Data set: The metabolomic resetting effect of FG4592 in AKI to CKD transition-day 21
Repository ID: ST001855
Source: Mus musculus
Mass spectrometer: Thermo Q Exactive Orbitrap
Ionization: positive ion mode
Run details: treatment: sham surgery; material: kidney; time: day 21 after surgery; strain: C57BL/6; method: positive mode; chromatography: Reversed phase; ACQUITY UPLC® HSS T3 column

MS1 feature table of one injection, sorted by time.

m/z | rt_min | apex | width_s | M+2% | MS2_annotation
118.1 | 3.27 | 7.1e6 | 9 | 4 |
324.2 | 3.27 | 4.7e6 | 18 | - | C18H30NO4+
279.2 | 3.30 | 2.4e7 | 10 | - |
149.0 | 3.37 | 2.1e7 | 9 | - |
100.1 | 3.39 | 3.0e7 | 6 | - |
118.1 | 3.44 | 6.7e6 | 7 | 5 |
113.0 | 3.44 | 5.0e6 | 10 | 5 |
182.1 | 3.47 | 4.4e6 | 6 | - |
100.1 | 3.49 | 3.4e7 | 12 | - |
132.1 | 3.49 | 1.5e7 | 6 | - |
182.1 | 3.51 | 6.3e6 | 6 | - |
130.0 | 3.51 | 5.7e6 | 19 | 11 |
324.2 | 3.51 | 5.3e6 | 22 | - | C18H30NO4+
149.0 | 3.54 | 2.1e7 | 16 | 3 |
132.1 | 3.54 | 1.7e7 | 4 | - |
279.2 | 3.56 | 2.3e7 | 19 | - |
136.1 | 3.56 | 5.3e6 | 6 | 10 |
100.1 | 3.59 | 3.1e7 | 6 | - |
182.1 | 3.61 | 3.4e7 | 6 | 1 |
132.1 | 3.61 | 2.7e7 | 4 | 1 |
130.1 | 3.61 | 5.0e6 | 6 | - |
182.1 | 3.64 | 3.2e7 | 6 | 1 |
149.0 | 3.64 | 2.0e7 | 7 | - |
165.1 | 3.64 | 7.6e6 | 7 | - |
132.1 | 3.71 | 4.6e7 | 13 | - | C6H14NO2+
149.0 | 3.79 | 2.1e7 | 7 | - |
100.1 | 3.83 | 3.3e7 | 18 | - |
149.0 | 3.83 | 2.1e7 | 6 | - |
279.2 | 3.86 | 2.4e7 | 16 | - |
130.0 | 3.86 | 5.8e6 | 10 | 8 |
324.2 | 3.86 | 5.1e6 | 13 | - | C18H30NO4+
132.1 | 3.93 | 4.2e7 | 4 | - |
149.0 | 3.96 | 2.2e7 | 13 | - |
217.2 | 3.96 | 8.1e6 | 10 | - |
132.1 | 3.98 | 8.7e7 | 6 | - |
86.1 | 3.98 | 1.1e7 | 9 | - |
279.2 | 4.06 | 2.4e7 | 12 | - |
130.0 | 4.06 | 5.4e6 | 5 | 10 |
132.1 | 4.08 | 6.3e7 | 5 | 1 |
217.2 | 4.11 | 1.4e7 | 6 | - |
217.2 | 4.16 | 1.3e7 | 9 | - | C10H21N2O3+
130.0 | 4.16 | 5.7e6 | 10 | 9 |
118.1 | 4.18 | 5.9e6 | 4 | - |
279.2 | 4.21 | 2.3e7 | 9 | - |
149.0 | 4.21 | 2.1e7 | 10 | - |
100.1 | 4.23 | 3.6e7 | 42 | 5 |
118.1 | 4.23 | 6.0e6 | 9 | - |
130.0 | 4.23 | 5.8e6 | 12 | 11 |
149.0 | 4.25 | 2.3e7 | 6 | - |
118.1 | 4.25 | 6.3e6 | 6 | - |
149.0 | 4.30 | 2.0e7 | 4 | - |
118.1 | 4.30 | 5.9e6 | 9 | - |
279.2 | 4.38 | 2.4e7 | 21 | - |
279.2 | 4.48 | 2.3e7 | 17 | - |
149.0 | 4.48 | 2.2e7 | 12 | 2 |
130.0 | 4.48 | 5.9e6 | 15 | - |
130.0 | 4.53 | 5.2e6 | 5 | - |
100.1 | 4.56 | 3.0e7 | 6 | - |
118.1 | 4.61 | 6.1e6 | 15 | - |
149.0 | 4.68 | 2.0e7 | 9 | - |
118.1 | 4.71 | 5.9e6 | 9 | - |
130.0 | 4.73 | 5.5e6 | 14 | - |
324.2 | 4.78 | 5.6e6 | 91 | - | C18H30NO4+
268.1 | 4.78 | 5.2e6 | 8 | - |
100.1 | 4.89 | 3.5e7 | 30 | - |
130.0 | 4.89 | 5.9e6 | 14 | - |
279.2 | 4.91 | 2.4e7 | 23 | - |
149.0 | 4.91 | 2.3e7 | 15 | 2 |
132.1 | 4.91 | 4.8e6 | 10 | - |
137.0 | 4.93 | 6.3e6 | 27 | - |
300.1 | 4.96 | 4.6e6 | 9 | - |
149.0 | 4.99 | 2.0e7 | 6 | - |
118.1 | 4.99 | 5.2e6 | 6 | - |
279.2 | 5.01 | 2.2e7 | 4 | - |
130.1 | 5.01 | 5.3e6 | 6 | - |
137.0 | 5.03 | 3.0e7 | 6 | 1 |
269.1 | 5.03 | 6.9e6 | 4 | - |
279.2 | 5.06 | 2.2e7 | 9 | - |
118.1 | 5.06 | 6.4e6 | 13 | - |
137.0 | 5.08 | 3.0e7 | 5 | 1 |
149.0 | 5.08 | 2.1e7 | 9 | - |
149.0 | 5.13 | 2.0e7 | 9 | - |
100.1 | 5.16 | 3.0e7 | 6 | - |
279.2 | 5.16 | 2.2e7 | 12 | - |
100.1 | 5.21 | 3.3e7 | 23 | - |
217.2 | 5.24 | 1.3e7 | 5 | - |
194.1 | 5.29 | 4.0e6 | 29 | - |
478.1 | 5.29 | 3.7e6 | 6 | - |
279.2 | 5.34 | 2.2e7 | 25 | - |
149.0 | 5.36 | 1.9e7 | 9 | - |
130.0 | 5.39 | 5.2e6 | 11 | - |
130.1 | 5.44 | 5.1e6 | 4 | - |
132.1 | 5.49 | 3.8e6 | 14 | - |
149.0 | 5.52 | 1.9e7 | 6 | - |
100.1 | 5.54 | 2.9e7 | 6 | - |
279.2 | 5.64 | 2.0e7 | 6 | - |
118.1 | 5.64 | 5.7e6 | 27 | - |
149.0 | 5.67 | 2.1e7 | 18 | - |
324.2 | 5.67 | 4.3e6 | 10 | - |
132.1 | 5.67 | 4.0e6 | 7 | - |
